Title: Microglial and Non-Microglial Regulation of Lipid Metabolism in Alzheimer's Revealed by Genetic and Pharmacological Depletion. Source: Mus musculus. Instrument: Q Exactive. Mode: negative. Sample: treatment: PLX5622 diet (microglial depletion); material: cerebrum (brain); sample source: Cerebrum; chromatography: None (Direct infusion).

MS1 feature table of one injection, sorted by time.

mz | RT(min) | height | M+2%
816.530 | 3.08 | 1.6e4 | -
793.435 | 3.08 | 1.6e4 | -
729.542 | 3.08 | 1.6e4 | -
724.939 | 3.08 | 1.5e4 | -
699.476 | 3.08 | 1.5e4 | -
984.821 | 3.08 | 1.5e4 | -
571.350 | 3.08 | 1.5e4 | -
730.545 | 3.08 | 1.5e4 | -
860.541 | 3.08 | 1.5e4 | -
722.450 | 3.08 | 1.5e4 | -
924.923 | 3.08 | 1.5e4 | -
642.944 | 3.09 | 9.7e4 | -
659.945 | 3.09 | 8.3e4 | -
576.952 | 3.09 | 5.3e4 | -
650.401 | 3.09 | 4.5e4 | -
709.941 | 3.09 | 4.2e4 | -
641.946 | 3.09 | 4.0e4 | -
560.453 | 3.09 | 3.1e4 | -
710.467 | 3.09 | 3.0e4 | -
972.831 | 3.09 | 2.7e4 | -
843.432 | 3.09 | 2.4e4 | -
591.949 | 3.09 | 2.3e4 | -
909.423 | 3.09 | 2.3e4 | -
936.935 | 3.09 | 2.1e4 | -
802.557 | 3.09 | 2.0e4 | -
876.621 | 3.09 | 1.9e4 | -
626.445 | 3.09 | 1.9e4 | -
575.466 | 3.09 | 1.8e4 | -
870.943 | 3.09 | 1.8e4 | -
824.933 | 3.09 | 1.8e4 | -
942.421 | 3.09 | 1.7e4 | -
623.466 | 3.09 | 1.7e4 | -
857.928 | 3.09 | 1.7e4 | -
874.927 | 3.09 | 1.7e4 | -
940.827 | 3.09 | 1.6e4 | -
925.923 | 3.10 | 4.2e4 | -
842.588 | 3.10 | 3.3e4 | -
558.953 | 3.10 | 3.3e4 | -
585.487 | 3.10 | 2.7e4 | -
861.547 | 3.10 | 2.7e4 | -
892.615 | 3.10 | 2.6e4 | -
722.512 | 3.10 | 2.6e4 | -
790.936 | 3.10 | 2.3e4 | -
795.515 | 3.10 | 2.2e4 | -
876.585 | 3.10 | 2.2e4 | -
728.557 | 3.10 | 2.1e4 | -
830.590 | 3.10 | 2.1e4 | -
584.949 | 3.10 | 1.9e4 | -
660.446 | 3.10 | 1.9e4 | -
596.469 | 3.10 | 1.9e4 | -
675.397 | 3.10 | 1.7e4 | -
843.592 | 3.10 | 1.7e4 | -
859.427 | 3.10 | 1.7e4 | -
634.946 | 3.10 | 1.6e4 | -
916.849 | 3.10 | 1.6e4 | -
796.484 | 3.10 | 1.6e4 | -
685.515 | 3.10 | 1.5e4 | -
833.515 | 3.11 | 1.2e5 | -
878.600 | 3.11 | 1.2e5 | -
906.632 | 3.11 | 1.0e5 | -
904.615 | 3.11 | 9.5e4 | -
888.555 | 3.11 | 9.2e4 | -
750.497 | 3.11 | 9.1e4 | -
881.516 | 3.11 | 9.0e4 | -
735.978 | 3.11 | 8.8e4 | -
723.494 | 3.11 | 8.4e4 | -
812.541 | 3.11 | 6.8e4 | -
814.558 | 3.11 | 6.8e4 | -
975.919 | 3.11 | 5.5e4 | -
862.605 | 3.11 | 5.5e4 | -
772.484 | 3.11 | 5.0e4 | -
673.392 | 3.11 | 4.9e4 | -
832.546 | 3.11 | 4.9e4 | -
763.508 | 3.11 | 4.7e4 | -
820.510 | 3.11 | 4.7e4 | -
808.928 | 3.11 | 4.7e4 | -
772.526 | 3.11 | 4.6e4 | -
807.499 | 3.11 | 4.3e4 | -
825.546 | 3.11 | 4.2e4 | -
860.589 | 3.11 | 4.2e4 | -
587.344 | 3.11 | 3.4e4 | -
834.485 | 3.11 | 3.4e4 | -
941.802 | 3.11 | 3.1e4 | -
887.476 | 3.11 | 3.1e4 | -
665.438 | 3.11 | 3.1e4 | -
678.402 | 3.11 | 3.0e4 | -
754.440 | 3.11 | 2.9e4 | -
719.466 | 3.11 | 2.7e4 | -
593.407 | 3.11 | 2.5e4 | -
624.952 | 3.11 | 2.5e4 | -
591.476 | 3.11 | 2.5e4 | -
800.541 | 3.11 | 2.4e4 | -
651.133 | 3.11 | 2.4e4 | -
559.471 | 3.11 | 2.4e4 | -
860.939 | 3.11 | 2.4e4 | -
757.383 | 3.11 | 2.3e4 | -
758.531 | 3.11 | 2.3e4 | -
583.471 | 3.11 | 2.2e4 | -
786.391 | 3.11 | 2.2e4 | -
893.428 | 3.11 | 2.1e4 | -
708.944 | 3.11 | 2.0e4 | -
557.455 | 3.11 | 2.0e4 | -
771.475 | 3.11 | 1.9e4 | -
660.551 | 3.11 | 1.9e4 | -
835.584 | 3.11 | 1.9e4 | -
683.499 | 3.11 | 1.8e4 | -
705.407 | 3.11 | 1.7e4 | -
765.524 | 3.11 | 1.7e4 | -
563.503 | 3.11 | 1.6e4 | -
976.421 | 3.11 | 1.5e4 | -
788.972 | 3.11 | 1.5e4 | -
617.945 | 3.11 | 1.5e4 | -
812.542 | 3.15 | 2.7e4 | -
882.527 | 3.20 | 1.2e5 | -
920.845 | 3.20 | 1.1e5 | -
602.318 | 3.20 | 1.1e5 | -
852.841 | 3.20 | 9.4e4 | -
592.948 | 3.20 | 8.0e4 | -
726.371 | 3.20 | 7.7e4 | -
820.852 | 3.20 | 7.6e4 | -
658.381 | 3.20 | 6.6e4 | -
559.952 | 3.20 | 6.6e4 | -
642.945 | 3.20 | 6.5e4 | -
609.949 | 3.20 | 5.9e4 | -
749.994 | 3.20 | 5.7e4 | -
692.941 | 3.20 | 5.5e4 | -
723.496 | 3.20 | 4.8e4 | -
863.564 | 3.20 | 4.7e4 | -
762.507 | 3.20 | 4.4e4 | -
742.939 | 3.20 | 4.4e4 | -
992.922 | 3.20 | 4.2e4 | -
725.937 | 3.20 | 4.2e4 | -
720.858 | 3.20 | 4.0e4 | -
675.941 | 3.20 | 3.8e4 | -
918.833 | 3.20 | 3.8e4 | -
718.465 | 3.20 | 3.2e4 | -
709.942 | 3.20 | 3.2e4 | -
958.920 | 3.20 | 3.2e4 | -
745.484 | 3.20 | 3.0e4 | -
625.942 | 3.20 | 2.8e4 | -
892.928 | 3.20 | 2.7e4 | -
925.924 | 3.20 | 2.3e4 | -
827.457 | 3.20 | 2.3e4 | -
686.856 | 3.20 | 2.1e4 | -
759.939 | 3.20 | 2.1e4 | -
608.952 | 3.20 | 1.8e4 | -
726.370 | 3.24 | 1.0e5 | 12
848.542 | 3.24 | 9.4e4 | -
878.496 | 3.24 | 8.6e4 | 20
658.381 | 3.24 | 8.2e4 | -
904.616 | 3.24 | 7.9e4 | -
723.495 | 3.24 | 6.9e4 | 67
863.563 | 3.24 | 6.7e4 | -
824.544 | 3.24 | 6.7e4 | -
909.548 | 3.24 | 6.4e4 | -
746.511 | 3.24 | 6.1e4 | -
992.922 | 3.24 | 5.7e4 | -
573.328 | 3.24 | 5.6e4 | -
756.381 | 3.24 | 4.8e4 | -
814.560 | 3.24 | 4.5e4 | -
862.605 | 3.24 | 4.3e4 | -
797.532 | 3.24 | 4.3e4 | -
625.942 | 3.24 | 4.2e4 | -
769.501 | 3.24 | 3.8e4 | -
982.841 | 3.24 | 3.8e4 | -
592.456 | 3.24 | 3.7e4 | -
718.465 | 3.24 | 3.6e4 | -
750.542 | 3.24 | 3.6e4 | -
875.927 | 3.24 | 3.5e4 | -
973.782 | 3.24 | 3.5e4 | 36
958.919 | 3.24 | 3.5e4 | -
772.527 | 3.24 | 3.3e4 | -
908.922 | 3.24 | 3.2e4 | -
860.590 | 3.24 | 3.1e4 | -
925.924 | 3.24 | 3.1e4 | -
886.603 | 3.24 | 3.1e4 | -
752.847 | 3.24 | 3.0e4 | -
842.588 | 3.24 | 2.9e4 | -
732.480 | 3.24 | 2.8e4 | 86
941.803 | 3.24 | 2.8e4 | -
827.456 | 3.24 | 2.7e4 | -
665.439 | 3.24 | 2.6e4 | -
754.441 | 3.24 | 2.6e4 | -
721.501 | 3.24 | 2.6e4 | -
804.516 | 3.24 | 2.6e4 | -
565.518 | 3.24 | 2.5e4 | -
858.925 | 3.24 | 2.5e4 | -
659.549 | 3.24 | 2.4e4 | -
759.939 | 3.24 | 2.4e4 | -
764.523 | 3.24 | 2.4e4 | -
854.495 | 3.24 | 2.4e4 | -
942.924 | 3.24 | 2.3e4 | -
887.476 | 3.24 | 2.3e4 | -
784.548 | 3.24 | 2.3e4 | -
861.548 | 3.24 | 2.3e4 | -
782.496 | 3.24 | 2.2e4 | -
632.328 | 3.24 | 2.2e4 | -
771.393 | 3.24 | 2.2e4 | -
741.383 | 3.24 | 2.2e4 | -
892.616 | 3.24 | 2.2e4 | -
688.390 | 3.24 | 2.0e4 | -
841.499 | 3.24 | 2.0e4 | -
585.487 | 3.24 | 2.0e4 | -
643.382 | 3.24 | 1.9e4 | -
821.545 | 3.24 | 1.9e4 | -
684.539 | 3.24 | 1.8e4 | -
590.950 | 3.24 | 1.8e4 | -
583.471 | 3.24 | 1.8e4 | -
581.513 | 3.24 | 1.7e4 | -
690.943 | 3.24 | 1.7e4 | -
876.428 | 3.24 | 1.6e4 | -
758.496 | 3.24 | 1.6e4 | -
835.488 | 3.24 | 1.6e4 | -
623.466 | 3.24 | 1.6e4 | -
726.439 | 3.24 | 1.5e4 | -
924.925 | 3.24 | 1.5e4 | -
741.941 | 3.24 | 1.5e4 | -
826.433 | 3.24 | 1.5e4 | -
614.980 | 3.25 | 2.3e4 | -
614.990 | 3.25 | 2.1e4 | -
614.971 | 3.25 | 1.8e4 | -
614.962 | 3.25 | 1.6e4 | -
766.538 | 3.25 | 1.1e5 | 13
744.481 | 3.25 | 1.0e5 | -
820.852 | 3.25 | 1.0e5 | -
559.952 | 3.25 | 9.1e4 | -
592.947 | 3.25 | 8.6e4 | -
761.492 | 3.25 | 8.5e4 | -
609.948 | 3.25 | 8.2e4 | -
878.601 | 3.25 | 8.0e4 | -
724.484 | 3.25 | 7.4e4 | -
642.944 | 3.25 | 7.4e4 | -
865.501 | 3.25 | 7.2e4 | -
816.575 | 3.25 | 7.2e4 | -
906.632 | 3.25 | 7.1e4 | -
692.941 | 3.25 | 6.8e4 | -
881.517 | 3.25 | 6.5e4 | -
735.477 | 3.25 | 6.4e4 | -
742.938 | 3.25 | 6.2e4 | -
774.543 | 3.25 | 6.0e4 | 24
747.478 | 3.25 | 5.7e4 | -
748.986 | 3.25 | 5.6e4 | -
806.496 | 3.25 | 5.5e4 | -
808.512 | 3.25 | 5.5e4 | -
659.946 | 3.25 | 5.5e4 | -
720.858 | 3.25 | 5.4e4 | -
725.937 | 3.25 | 5.3e4 | -
675.941 | 3.25 | 5.1e4 | -
760.485 | 3.25 | 5.1e4 | -
926.931 | 3.25 | 4.9e4 | -
792.935 | 3.25 | 4.7e4 | -
918.832 | 3.25 | 4.7e4 | -
576.952 | 3.25 | 4.5e4 | -
699.495 | 3.25 | 4.5e4 | -
775.934 | 3.25 | 4.4e4 | -
806.546 | 3.25 | 4.3e4 | 61
825.932 | 3.25 | 4.3e4 | -
709.942 | 3.25 | 4.3e4 | -
663.423 | 3.25 | 4.3e4 | -
832.548 | 3.25 | 4.1e4 | -
723.477 | 3.25 | 4.0e4 | -
938.831 | 3.25 | 3.9e4 | -
808.930 | 3.25 | 3.8e4 | -
773.531 | 3.25 | 3.6e4 | -
948.839 | 3.25 | 3.6e4 | -
713.492 | 3.25 | 3.6e4 | -
763.509 | 3.25 | 3.5e4 | -
820.512 | 3.25 | 3.5e4 | -
772.485 | 3.25 | 3.5e4 | -
650.402 | 3.25 | 3.4e4 | -
892.928 | 3.25 | 3.4e4 | -
794.545 | 3.25 | 3.4e4 | -
567.534 | 3.25 | 3.3e4 | -
726.542 | 3.25 | 3.3e4 | -
686.855 | 3.25 | 3.2e4 | -
617.356 | 3.25 | 3.1e4 | -
575.946 | 3.25 | 3.1e4 | -
784.485 | 3.25 | 3.0e4 | -
759.476 | 3.25 | 2.8e4 | -
587.345 | 3.25 | 2.8e4 | -
673.394 | 3.25 | 2.8e4 | -
558.954 | 3.25 | 2.5e4 | -
758.932 | 3.25 | 2.5e4 | -
608.952 | 3.25 | 2.4e4 | -
975.920 | 3.25 | 2.4e4 | -
972.832 | 3.25 | 2.3e4 | -
710.468 | 3.25 | 2.2e4 | -
882.848 | 3.25 | 2.2e4 | -
712.485 | 3.25 | 2.2e4 | -
643.446 | 3.25 | 2.1e4 | -
661.382 | 3.25 | 2.1e4 | -
844.605 | 3.25 | 2.1e4 | -
610.450 | 3.25 | 2.0e4 | -
722.469 | 3.25 | 2.0e4 | -
743.440 | 3.25 | 2.0e4 | -
591.950 | 3.25 | 1.9e4 | -
617.946 | 3.25 | 1.9e4 | -
860.940 | 3.25 | 1.9e4 | -
593.449 | 3.25 | 1.9e4 | -
691.944 | 3.25 | 1.9e4 | -
560.453 | 3.25 | 1.9e4 | -
944.823 | 3.25 | 1.8e4 | -
557.335 | 3.25 | 1.8e4 | -
709.370 | 3.25 | 1.8e4 | -
742.537 | 3.25 | 1.7e4 | -
651.135 | 3.25 | 1.7e4 | -
991.914 | 3.25 | 1.6e4 | -
936.936 | 3.25 | 1.6e4 | -
641.947 | 3.25 | 1.6e4 | -
611.094 | 3.25 | 1.6e4 | -
607.472 | 3.25 | 1.6e4 | -
776.436 | 3.25 | 1.6e4 | -
587.503 | 3.25 | 1.6e4 | -
802.558 | 3.25 | 1.6e4 | -
850.521 | 3.25 | 1.6e4 | -
970.937 | 3.25 | 1.6e4 | -
891.923 | 3.25 | 1.6e4 | -
658.948 | 3.25 | 1.6e4 | -
994.943 | 3.25 | 1.5e4 | -
631.371 | 3.25 | 1.5e4 | -
941.918 | 3.25 | 1.5e4 | -
660.447 | 3.25 | 1.5e4 | -
830.592 | 3.25 | 1.5e4 | -
584.950 | 3.25 | 1.5e4 | -
615.021 | 3.26 | 1.9e4 | -
615.032 | 3.26 | 1.9e4 | -
615.042 | 3.26 | 1.9e4 | -
615.052 | 3.26 | 1.8e4 | -
615.063 | 3.26 | 1.7e4 | -
615.090 | 3.26 | 1.5e4 | -
615.078 | 3.26 | 1.5e4 | -
628.370 | 3.31 | 8.3e4 | -
920.845 | 3.31 | 8.1e4 | -
760.511 | 3.31 | 8.0e4 | -
786.849 | 3.31 | 7.9e4 | -
673.480 | 3.31 | 7.8e4 | -
747.516 | 3.31 | 6.8e4 | -
565.437 | 3.31 | 6.7e4 | 31
602.318 | 3.31 | 6.4e4 | -
852.840 | 3.31 | 6.3e4 | -
882.527 | 3.31 | 5.9e4 | -
701.511 | 3.31 | 5.8e4 | -
820.852 | 3.31 | 5.7e4 | -
766.537 | 3.31 | 4.9e4 | -
726.370 | 3.31 | 4.8e4 | -
878.496 | 3.31 | 3.9e4 | -
736.484 | 3.31 | 3.7e4 | -
865.500 | 3.31 | 3.6e4 | -
749.491 | 3.31 | 3.2e4 | -
992.922 | 3.31 | 3.2e4 | -
816.574 | 3.31 | 3.1e4 | -
791.539 | 3.31 | 2.9e4 | -
724.484 | 3.31 | 2.8e4 | -
573.328 | 3.31 | 2.7e4 | -
774.543 | 3.31 | 2.5e4 | -
675.940 | 3.31 | 2.3e4 | -
982.841 | 3.31 | 2.2e4 | -
825.931 | 3.31 | 2.1e4 | -
958.919 | 3.31 | 1.8e4 | -
773.531 | 3.31 | 1.7e4 | -
567.534 | 3.31 | 1.6e4 | -
686.855 | 3.31 | 1.6e4 | -
699.495 | 3.31 | 1.5e4 | -
910.551 | 3.36 | 3.0e4 | -
827.456 | 3.36 | 1.9e4 | -
882.848 | 3.36 | 1.8e4 | -
944.822 | 3.36 | 1.5e4 | -
786.849 | 3.37 | 1.2e5 | -
832.512 | 3.37 | 1.2e5 | -
565.437 | 3.37 | 1.1e5 | 33
747.516 | 3.37 | 1.1e5 | -
882.527 | 3.37 | 1.0e5 | -
701.510 | 3.37 | 9.9e4 | -
748.473 | 3.37 | 8.7e4 | 15
658.380 | 3.37 | 8.7e4 | -
766.537 | 3.37 | 8.1e4 | 16
852.840 | 3.37 | 8.1e4 | -
820.851 | 3.37 | 7.9e4 | -
848.542 | 3.37 | 7.7e4 | -
726.370 | 3.37 | 7.5e4 | -
592.947 | 3.37 | 7.4e4 | -
559.951 | 3.37 | 7.2e4 | -
904.616 | 3.37 | 6.8e4 | -
865.500 | 3.37 | 6.8e4 | -
906.633 | 3.37 | 6.8e4 | -
878.601 | 3.37 | 6.6e4 | 16
642.944 | 3.37 | 6.3e4 | -
744.480 | 3.37 | 6.3e4 | -
816.574 | 3.37 | 6.2e4 | -
692.941 | 3.37 | 6.0e4 | -
609.948 | 3.37 | 5.8e4 | -
761.492 | 3.37 | 5.8e4 | -
878.495 | 3.37 | 5.7e4 | -
881.517 | 3.37 | 5.6e4 | -
675.940 | 3.37 | 5.2e4 | -
745.484 | 3.37 | 5.2e4 | -
863.563 | 3.37 | 5.2e4 | -
573.328 | 3.37 | 5.1e4 | -
806.496 | 3.37 | 4.9e4 | -
992.922 | 3.37 | 4.8e4 | -
